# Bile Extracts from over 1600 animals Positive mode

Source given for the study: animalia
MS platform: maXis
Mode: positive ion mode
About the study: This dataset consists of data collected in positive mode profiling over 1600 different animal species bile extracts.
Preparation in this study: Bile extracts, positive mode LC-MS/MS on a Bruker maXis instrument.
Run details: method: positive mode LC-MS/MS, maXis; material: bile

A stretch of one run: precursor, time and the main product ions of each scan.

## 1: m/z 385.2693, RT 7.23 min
98.985 0.08
118.944 0.06
133.107 0.06
147.119 0.06
172.983 0.06
173.124 0.06
175.132 0.06
184.070 0.28
188.043 0.06
190.008 0.08
201.162 0.06
203.172 0.06
251.170 0.06
257.191 0.07
327.074 0.06
344.255 0.08
345.265 0.09
385.267 1.00

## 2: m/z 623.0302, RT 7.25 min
269.926 0.07
287.946 0.07
289.939 0.07
290.927 0.07
331.951 0.12
349.951 0.08
351.960 0.09
393.973 0.27
413.978 0.22
415.977 0.11
455.987 0.20
475.986 0.24
477.985 0.39
478.977 0.08
540.006 1.00
541.006 0.10
558.013 0.48
623.033 0.96

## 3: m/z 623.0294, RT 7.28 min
269.938 0.07
287.945 0.12
331.955 0.10
351.964 0.12
373.965 0.09
393.973 0.22
395.966 0.06
413.978 0.14
415.974 0.16
455.985 0.16
475.993 0.20
477.985 0.46
478.988 0.13
525.325 0.07
540.003 0.93
541.012 0.09
558.013 0.28
623.028 1.00

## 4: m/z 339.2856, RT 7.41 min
95.090 0.13
97.102 0.07
135.074 0.07
135.117 0.05
137.125 0.05
138.093 0.06
154.118 0.05
163.114 0.07
199.143 0.05
315.202 0.05
320.293 0.13
321.269 0.10
321.295 0.07
339.281 1.00

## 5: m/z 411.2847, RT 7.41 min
117.067 0.04
119.074 0.04
124.080 0.05
137.053 0.06
145.105 0.04
208.091 0.04
208.126 0.04
290.233 0.04
369.239 0.04
370.268 0.07
409.201 0.04
409.278 0.15
411.285 1.00

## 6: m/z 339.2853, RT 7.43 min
105.068 0.08
109.104 0.08
124.109 0.06
128.019 0.05
147.117 0.07
149.143 0.09
151.116 0.06
152.114 0.06
163.145 0.06
173.120 0.06
189.135 0.06
207.151 0.05
317.216 0.06
320.298 0.07
339.288 1.00

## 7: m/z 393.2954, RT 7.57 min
130.101 0.04
147.093 0.04
149.029 0.05
158.123 0.04
211.024 0.04
288.244 0.03
327.228 0.04
351.247 0.13
352.258 0.08
372.347 0.04
391.267 0.04
391.320 0.08
393.293 1.00

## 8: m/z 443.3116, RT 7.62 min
243.178 0.03
261.151 0.03
283.164 0.03
331.189 0.04
342.211 0.05
377.136 0.04
377.236 0.09
378.243 0.03
385.276 0.03
386.266 0.03
400.255 0.05
401.196 0.04
401.228 0.06
401.266 0.16
402.271 0.10
409.276 0.03
441.277 0.05
443.311 1.00

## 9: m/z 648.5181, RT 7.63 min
129.087 0.01
139.115 0.01
184.069 0.03
242.907 0.01
250.234 0.01
264.269 0.01
272.256 0.03
327.200 0.01
336.285 0.01
343.296 0.01
408.258 0.01
510.499 0.01
630.419 0.01
630.495 0.01
646.499 0.02
648.512 1.00

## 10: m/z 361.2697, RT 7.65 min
95.089 0.10
129.060 0.08
137.133 0.05
147.084 0.06
149.096 0.08
151.114 0.06
159.094 0.07
187.144 0.08
191.164 0.05
318.215 0.05
319.192 0.05
319.225 0.11
339.218 0.09
359.265 0.07
359.362 0.05
361.268 1.00

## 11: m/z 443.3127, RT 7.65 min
140.074 0.03
184.077 0.03
192.120 0.03
215.158 0.03
235.137 0.04
301.182 0.04
325.223 0.03
341.229 0.03
401.173 0.04
401.257 0.10
441.302 0.09
443.310 1.00

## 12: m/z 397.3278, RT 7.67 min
135.084 0.03
164.126 0.03
181.047 0.03
184.071 0.07
185.141 0.03
187.147 0.04
267.156 0.03
327.228 0.11
328.230 0.03
395.248 0.04
397.326 1.00

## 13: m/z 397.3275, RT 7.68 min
107.087 0.08
152.008 0.06
166.084 0.06
175.114 0.06
197.094 0.05
231.136 0.05
327.230 0.14
397.327 1.00

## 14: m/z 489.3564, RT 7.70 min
109.068 0.04
167.139 0.04
229.114 0.06
230.133 0.04
263.193 0.05
347.254 0.05
348.253 0.04
353.245 0.09
369.239 1.00
370.242 0.19
371.244 0.08
386.246 0.06
387.255 0.08
429.292 0.30
430.301 0.11
431.305 0.05
487.330 0.04
489.354 0.50

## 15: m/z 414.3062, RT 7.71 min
137.131 0.40
184.077 0.76
257.128 0.35
261.133 0.41
305.266 0.42
326.283 0.58
327.284 0.35
353.269 0.39
372.286 1.00
396.359 0.99

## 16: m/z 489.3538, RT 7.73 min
229.114 0.05
347.260 0.06
369.238 1.00
370.243 0.24
386.234 0.05
387.247 0.07
429.297 0.26
430.302 0.05
489.351 0.29

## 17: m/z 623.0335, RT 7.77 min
267.944 0.07
289.949 0.12
331.949 0.09
351.958 0.09
373.970 0.07
393.968 0.19
394.976 0.08
413.963 0.12
415.943 0.10
415.972 0.13
455.985 0.16
457.986 0.07
475.992 0.28
477.988 0.38
540.004 0.62
541.003 0.08
558.021 0.29
623.032 1.00

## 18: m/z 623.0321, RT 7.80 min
274.933 0.07
289.944 0.12
291.938 0.10
331.951 0.13
351.955 0.08
353.956 0.09
393.971 0.26
395.962 0.07
413.971 0.11
415.946 0.08
415.972 0.12
455.991 0.23
475.996 0.20
477.982 0.37
540.007 1.00
540.992 0.07
558.008 0.22
623.028 0.70

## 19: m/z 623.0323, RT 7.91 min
193.158 0.40
197.152 0.07
289.940 0.07
331.949 0.11
351.958 0.08
393.976 0.29
413.978 0.15
415.948 0.14
455.979 0.13
456.992 0.07
457.974 0.07
475.993 0.26
477.989 0.46
479.002 0.08
540.007 1.00
541.010 0.09
558.021 0.38
623.028 0.97

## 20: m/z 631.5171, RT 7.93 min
95.089 0.04
109.103 0.06
121.102 0.04
135.116 0.04
140.048 0.12
226.946 0.04
236.239 0.48
237.237 0.11
254.242 0.03
280.259 0.35
281.266 0.09
474.464 1.00
475.469 0.33
476.447 0.04
476.475 0.05
492.475 0.76
493.481 0.32
494.472 0.05

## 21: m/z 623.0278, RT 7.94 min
125.995 0.08
193.157 0.09
289.945 0.08
331.950 0.14
351.962 0.11
393.970 0.20
413.971 0.09
415.959 0.12
455.983 0.18
457.984 0.10
475.972 0.17
475.989 0.19
477.984 0.32
539.933 0.19
540.006 1.00
541.012 0.17
558.008 0.30
623.037 0.92

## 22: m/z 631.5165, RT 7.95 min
135.114 0.06
140.047 0.24
219.209 0.05
226.953 0.05
236.237 0.48
237.241 0.09
256.257 0.06
280.263 0.48
281.264 0.07
474.465 1.00
475.415 0.08
475.463 0.31
476.475 0.12
492.356 0.05
492.476 0.73
493.478 0.30
494.481 0.06
628.496 0.04

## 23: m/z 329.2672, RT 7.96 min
125.005 0.13
136.011 0.04
149.041 0.04
163.121 0.05
184.073 1.00
236.199 0.08
236.234 0.29
237.233 0.05
237.256 0.06
256.263 0.06
264.199 0.04
264.261 0.12
265.271 0.06
285.286 0.07
286.276 0.07
310.313 0.05

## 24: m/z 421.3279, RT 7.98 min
146.982 0.01
174.961 0.01
175.121 0.01
184.059 0.02
194.171 0.02
221.054 0.02
277.177 0.03
279.188 0.02
304.178 0.01
319.197 0.02
361.265 0.03
362.220 0.01
363.270 0.01
379.173 0.02
379.280 0.24
380.284 0.02
381.266 0.02
421.328 1.00

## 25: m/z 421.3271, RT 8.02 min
97.066 0.03
141.075 0.04
158.962 0.03
277.181 0.06
321.142 0.04
379.234 0.03
379.264 0.12
380.228 0.03
380.276 0.06
421.329 1.00

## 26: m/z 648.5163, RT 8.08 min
179.056 0.04
277.148 0.04
280.265 0.05
364.245 0.04
366.246 0.04
493.505 0.04
630.501 0.15
631.500 0.04
632.506 0.06
645.410 0.04
645.457 0.08
646.430 0.10
646.505 0.21
648.520 1.00

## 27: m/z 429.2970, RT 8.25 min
158.962 0.10
164.917 0.02
226.957 0.04
227.741 0.02
251.156 0.02
387.188 0.05
387.251 0.30
388.258 0.09
389.255 0.03
429.294 1.00

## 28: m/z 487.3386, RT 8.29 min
147.027 0.02
147.042 0.04
204.093 0.02
204.115 0.02
265.173 0.04
307.226 0.02
360.217 0.12
361.236 0.15
362.241 0.03
385.231 0.04
386.235 0.02
387.251 0.02
445.143 0.02
445.212 0.02
445.289 0.31
446.294 0.05
447.306 0.03
487.339 1.00

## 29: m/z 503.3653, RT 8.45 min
122.981 0.05
158.970 0.06
184.883 0.10
185.890 0.06
252.874 0.04
341.216 0.12
342.190 0.06
383.256 0.07
384.251 0.06
391.307 0.05
411.288 0.06
443.220 0.05
443.311 0.46
444.316 0.11
445.306 0.05
461.326 0.07
471.346 0.09
503.367 1.00

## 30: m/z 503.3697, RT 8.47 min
184.884 0.07
252.881 0.02
319.211 0.02
341.206 0.05
342.219 0.02
361.270 0.04
369.224 0.03
383.258 0.09
384.268 0.02
385.269 0.02
401.255 0.02
411.278 0.03
443.181 0.02
443.314 0.30
444.319 0.09
445.322 0.03
471.337 0.03
503.368 1.00

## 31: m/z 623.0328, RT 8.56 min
216.922 0.09
226.959 0.09
289.943 0.09
311.939 0.10
331.961 0.09
351.951 0.12
353.957 0.08
393.967 0.26
413.969 0.17
415.975 0.11
455.979 0.17
475.994 0.28
477.988 0.40
478.985 0.08
539.930 0.13
539.999 0.79
558.017 0.27
623.035 1.00

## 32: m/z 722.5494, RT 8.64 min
146.980 0.02
174.954 0.04
184.071 0.05
200.950 0.05
211.143 0.01
216.924 0.03
218.923 0.01
226.945 0.03
310.919 0.02
311.939 0.02
315.158 0.02
383.293 0.02
540.467 0.02
542.492 0.02
664.469 0.02
719.426 0.03
719.489 0.01
722.554 1.00

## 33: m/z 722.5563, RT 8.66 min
158.963 0.05
184.075 0.21
185.082 0.04
200.952 0.14
205.203 0.03
216.927 0.06
226.953 0.14
244.975 0.04
310.912 0.04
336.933 0.05
378.923 0.06
417.246 0.04
540.464 0.06
540.497 0.05
541.494 0.05
719.513 0.06
719.636 0.04
722.554 1.00

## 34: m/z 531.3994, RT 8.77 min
158.965 0.01
200.955 0.02
347.264 0.01
369.244 0.06
370.243 0.01
385.218 0.01
389.291 0.02
390.309 0.01
411.286 0.08
412.285 0.02
413.301 0.02
429.287 0.03
471.215 0.01
471.343 0.26
472.344 0.09
473.357 0.03
489.355 0.02
531.401 1.00

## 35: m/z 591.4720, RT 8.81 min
158.975 0.09
165.123 0.09
177.127 0.10
179.139 0.13
186.132 0.07
252.874 0.34
263.196 0.29
281.219 0.08
290.240 0.08
305.249 0.09
320.844 0.11
347.255 0.28
348.261 0.13
389.247 0.09
389.304 1.00
390.307 0.26
391.302 0.07
449.302 0.07

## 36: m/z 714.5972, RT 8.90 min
174.948 0.08
184.026 0.05
184.075 1.00
184.896 0.06
200.953 0.08
216.919 0.06
226.951 0.04
236.223 0.03
252.268 0.03
310.912 0.05
326.338 0.04
404.898 0.04
411.317 0.06
644.471 0.04
712.442 0.04
712.517 0.03
712.586 0.05
714.600 0.25

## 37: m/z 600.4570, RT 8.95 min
121.101 0.03
158.968 0.12
190.929 0.06
200.913 0.05
200.953 0.28
203.012 0.04
226.955 0.23
252.867 0.05
258.912 0.03
271.094 0.04
276.186 0.03
327.222 0.04
353.813 0.04
532.467 1.00
533.392 0.04
533.470 0.33
534.455 0.04
598.429 0.04

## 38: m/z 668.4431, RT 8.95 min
135.004 0.07
158.969 0.28
200.953 0.56
226.942 0.41
282.871 0.06
326.902 0.07
389.195 0.07
400.258 0.07
409.151 0.06
532.381 0.14
532.466 1.00
533.467 0.27
534.466 0.10
600.432 0.08
603.427 0.07
622.019 0.07
665.488 0.12
666.481 0.11

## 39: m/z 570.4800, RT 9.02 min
158.966 0.09
159.968 0.06
162.996 0.16
184.886 0.04
200.947 0.15
226.956 0.10
252.874 0.04
306.210 0.04
312.325 0.06
478.348 0.04
531.316 0.04
531.353 0.08
568.215 0.04
568.517 0.04
568.584 0.05
570.475 1.00

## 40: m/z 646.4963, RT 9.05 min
145.109 0.08
174.921 0.07
190.932 0.09
200.951 0.09
216.923 0.08
226.958 0.11
274.037 0.06
502.501 0.08
576.488 0.35
577.496 0.22
578.507 1.00
579.513 0.63
580.356 0.05
580.506 0.09
581.521 0.06
643.453 0.07
644.531 0.05

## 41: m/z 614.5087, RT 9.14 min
158.954 0.02
175.033 0.06
197.133 0.03
200.956 0.03
202.970 0.02
206.888 0.02
216.924 0.07
226.953 0.06
244.975 0.02
294.872 0.03
343.112 0.02
383.265 0.03
397.287 0.03
546.417 0.02
546.476 0.11
547.478 0.03
548.487 0.03
614.511 1.00

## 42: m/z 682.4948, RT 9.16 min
134.993 0.05
143.074 0.04
158.968 0.08
200.953 0.04
216.922 0.13
226.951 0.12
301.187 0.04
344.884 0.05
399.251 0.05
425.264 0.07
546.489 0.14
547.483 0.08
614.510 1.00
615.456 0.07
615.509 0.44
616.518 0.08
679.451 0.05
680.638 0.04

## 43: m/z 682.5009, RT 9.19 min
177.011 0.48
218.922 0.16
226.958 0.19
383.246 0.18
399.241 0.46
401.260 0.30
402.250 0.18
425.233 0.27
425.270 0.32
427.288 0.18
545.351 0.33
546.359 0.26
614.511 0.71
615.475 0.20
615.516 0.31
679.491 0.49
680.505 0.32
682.510 1.00

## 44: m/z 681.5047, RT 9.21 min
177.013 0.70
209.135 0.22
226.952 0.40
380.231 0.27
385.228 0.23
397.228 0.24
399.252 1.00
401.260 0.49
425.255 0.71
545.351 0.38
546.365 0.38
614.525 0.72
615.522 0.26
639.440 0.36
641.468 0.23
677.440 0.25
678.473 0.31
679.485 0.53

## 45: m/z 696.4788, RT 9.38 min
158.963 0.04
200.953 0.07
216.920 0.06
218.908 0.03
226.927 0.04
226.952 0.16
352.884 0.04
415.247 0.04
560.503 1.00
561.400 0.03
561.505 0.39
562.449 0.04
562.506 0.09
628.529 0.03
693.504 0.03

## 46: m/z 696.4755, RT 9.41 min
158.964 0.04
200.953 0.11
216.922 0.09
218.919 0.06
226.951 0.27
227.948 0.04
321.155 0.04
352.901 0.05
355.943 0.04
421.987 0.04
560.305 0.04
560.370 0.04
560.501 1.00
561.397 0.07
561.497 0.33
628.510 0.04
693.528 0.07
694.558 0.04

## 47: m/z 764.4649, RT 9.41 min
158.965 1.00
159.961 0.06
192.920 0.06
200.943 0.14
216.926 0.12
218.892 0.07
218.920 0.14
226.893 0.07
226.953 0.78
237.111 0.07
352.878 0.06
378.893 0.07
393.207 0.08
422.884 0.05
560.445 0.09
560.497 0.15
761.563 0.09
762.557 0.12

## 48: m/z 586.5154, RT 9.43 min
158.963 0.15
176.075 0.05
177.041 0.04
184.892 0.03
200.957 0.08
219.049 0.03
221.050 0.04
226.922 0.03
226.953 0.06
244.966 0.05
244.989 0.05
249.158 0.03
281.000 0.03
336.862 0.03
362.194 0.03
399.034 0.03
586.511 1.00

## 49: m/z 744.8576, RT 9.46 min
158.964 0.08
184.888 0.10
190.929 0.05
200.950 1.00
201.949 0.05
226.953 0.29
229.118 0.05
268.954 0.05
270.973 0.15
310.933 0.05
336.922 0.38
376.284 0.05
378.915 0.09
404.911 0.07
674.567 0.07
741.498 0.05
741.549 0.06
742.541 0.09

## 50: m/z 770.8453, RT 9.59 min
158.963 0.18
200.952 0.11
216.922 0.05
226.897 0.04
226.951 1.00
227.954 0.07
294.937 0.08
362.926 0.20
430.915 0.09

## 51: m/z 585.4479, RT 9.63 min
158.966 0.14
176.040 0.06
176.067 0.12
176.085 0.12
200.953 0.09
216.928 0.15
226.955 0.17
243.062 0.06
252.872 0.08
257.155 0.06
257.944 0.06
264.262 0.07
283.277 0.06
528.224 0.05
529.384 0.06
585.445 1.00

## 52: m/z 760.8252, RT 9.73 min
135.006 0.07
158.961 0.30
200.950 0.15
216.926 0.61
218.922 0.16
226.952 1.00
227.951 0.11
284.911 0.09
294.933 0.11
315.173 0.07
336.925 0.11
352.819 0.08
352.896 0.30
354.868 0.08
362.933 0.09
420.886 0.10
430.913 0.09
757.568 0.07

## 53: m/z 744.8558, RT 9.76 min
135.007 0.07
158.964 0.06
200.952 1.00
216.926 0.10
218.921 0.05
226.952 0.19
265.962 0.05
268.937 0.07
270.960 0.08
336.929 0.20
676.427 0.09
676.471 0.06
676.589 0.64
677.513 0.06
677.585 0.33
678.570 0.06
741.558 0.05
742.553 0.05

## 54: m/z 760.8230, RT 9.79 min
158.962 0.19
200.956 0.17
216.921 0.37
218.917 0.24
226.949 1.00
280.962 0.05
284.924 0.08
336.912 0.05
352.894 0.14
354.888 0.09
362.919 0.13
391.164 0.08
420.879 0.16
422.918 0.05
488.942 0.06
491.946 0.05
757.480 0.06
758.551 0.07

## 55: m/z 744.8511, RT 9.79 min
158.960 0.06
200.950 1.00
201.949 0.06
216.908 0.06
218.901 0.05
226.949 0.15
270.975 0.13
336.928 0.36
375.215 0.06
404.892 0.09
676.430 0.11
676.497 0.19
676.580 0.51
677.520 0.10
677.584 0.40
678.587 0.06
685.449 0.06
742.535 0.06

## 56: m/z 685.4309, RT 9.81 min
226.952 0.01
685.431 1.00

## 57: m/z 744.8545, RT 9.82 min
158.968 0.08
200.952 1.00
226.953 0.18
270.979 0.10
336.927 0.35
343.906 0.06
404.911 0.13
540.873 0.06
676.497 0.06
676.581 0.56
677.473 0.06
677.578 0.46
678.604 0.06
685.358 0.07
685.415 0.16
685.459 0.12
686.345 0.06
686.422 0.12

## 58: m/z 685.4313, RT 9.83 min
685.431 1.00

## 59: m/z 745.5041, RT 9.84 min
158.965 0.10
200.951 1.00
216.906 0.05
226.947 0.18
266.958 0.05
270.977 0.19
336.834 0.06
336.926 0.37
404.863 0.05
430.919 0.06
538.441 0.05
676.407 0.05
676.444 0.05
676.575 0.40
677.572 0.22
678.543 0.07
686.412 0.06
743.558 0.07

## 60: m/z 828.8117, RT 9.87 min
158.964 0.16
166.093 0.08
200.942 0.13
216.919 0.45
218.920 0.08
226.887 0.07
226.952 1.00
294.936 0.09
352.898 0.17
354.894 0.08
362.898 0.07
420.867 0.17
420.902 0.10
422.887 0.07
430.902 0.08
430.935 0.12
666.621 0.06
759.559 0.08
